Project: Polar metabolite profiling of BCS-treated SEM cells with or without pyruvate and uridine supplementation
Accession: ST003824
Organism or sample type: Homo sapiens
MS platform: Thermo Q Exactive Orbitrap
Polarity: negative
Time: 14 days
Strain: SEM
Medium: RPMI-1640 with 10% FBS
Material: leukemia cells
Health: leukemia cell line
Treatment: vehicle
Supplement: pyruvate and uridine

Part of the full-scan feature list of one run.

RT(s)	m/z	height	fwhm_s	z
432	364.943	4.7e5	10	-
432	365.029	4.5e5	5	-
432	365.066	1.1e5	9	-
432	247.046	6.6e4	11	-
432	119.035	1.2e6	9	-
432	121.029	8.5e5	136	-
432	752.976	6.9e5	9	1
432	141.019	5.5e5	12	-
432	231.051	4.2e5	10	-
432	319.048	2.7e5	7	-
432	122.007	2.7e5	10	-
432	91.249	2.4e5	10	-
432	187.025	2.1e5	9	-
432	171.066	1.9e5	18	-
432	373.021	1.7e5	15	-
432	153.019	1.6e5	27	-
432	293.051	1.5e5	10	-
432	134.049	1.3e5	9	-
432	197.045	1.2e5	7	-
432	159.030	1.2e5	24	-
432	389.015	7.9e4	6	-
432	651.091	7.7e4	5	-
432	351.996	7.7e4	3	-
432	511.075	7.0e4	7	-
434	593.959	7.3e5	9	1
434	565.005	4.2e5	7	1
434	549.968	1.1e5	7	-
434	288.975	1.0e5	7	-
434	564.009	9.0e4	7	-
434	505.998	7.9e4	10	-
434	172.025	1.6e6	9	1
434	116.072	1.1e6	12	-
434	142.014	8.5e5	10	-
434	177.040	7.7e5	79	-
434	126.905	6.4e5	12	-
434	280.068	5.0e5	8	-
434	203.019	4.0e5	9	-
434	108.003	2.0e5	4	-
434	505.002	2.0e5	8	-
434	116.035	1.9e5	13	-
434	275.021	1.6e5	7	-
434	344.041	1.4e5	9	-
434	533.984	1.3e5	9	-
434	153.067	1.1e5	6	-
434	241.035	9.5e4	9	-
434	342.984	8.6e4	9	-
434	149.045	8.5e4	9	-
434	431.094	7.9e4	9	-
434	359.002	6.5e4	9	-
435	362.994	1.5e6	3	-
435	586.992	1.3e6	3	-
435	260.992	8.9e5	3	-
435	350.976	7.3e5	3	-
435	229.986	6.9e5	4	-
435	426.937	4.4e5	3	-
435	276.987	4.1e5	5	1
435	398.959	3.6e5	6	-
435	292.011	3.3e5	9	1
435	304.067	2.0e5	6	-
435	349.014	2.0e5	10	-
435	244.007	1.6e5	8	-
435	375.038	1.6e5	6	-
435	245.015	1.5e5	5	-
435	229.046	1.0e5	7	-
435	319.078	7.9e4	9	-
435	273.072	7.1e4	4	-
435	353.975	6.9e4	15	-
435	230.010	1.6e6	7	1
435	122.085	1.4e6	13	-
435	123.999	1.2e6	9	-
435	241.020	6.5e5	7	-
435	152.996	6.5e5	9	-
435	493.063	3.8e5	10	1
435	406.993	3.1e5	7	-
435	88.004	2.5e5	24	-
435	350.994	2.2e5	10	-
435	485.078	1.9e5	6	-
435	201.981	1.8e5	15	-
435	126.020	1.8e5	12	-
435	274.480	1.7e5	7	-
435	425.003	1.6e5	12	-
435	151.026	1.5e5	9	-
435	422.062	1.4e5	15	-
435	197.977	1.3e5	18	-
435	185.155	1.2e5	48	-
435	165.067	1.2e5	9	-
435	185.082	1.2e5	80	-
435	387.821	1.1e5	12	-
435	492.067	1.1e5	7	-
435	159.066	9.0e4	41	-
435	173.082	8.8e4	47	-
435	156.001	7.5e4	6	-
435	361.022	7.3e4	6	-
435	543.019	7.1e4	9	-
435	535.981	6.7e4	7	-
436	294.993	2.8e5	16	-
436	579.001	1.5e5	11	1
436	318.932	1.4e5	10	-
437	115.003	5.6e5	12	-
437	150.002	5.4e5	12	-
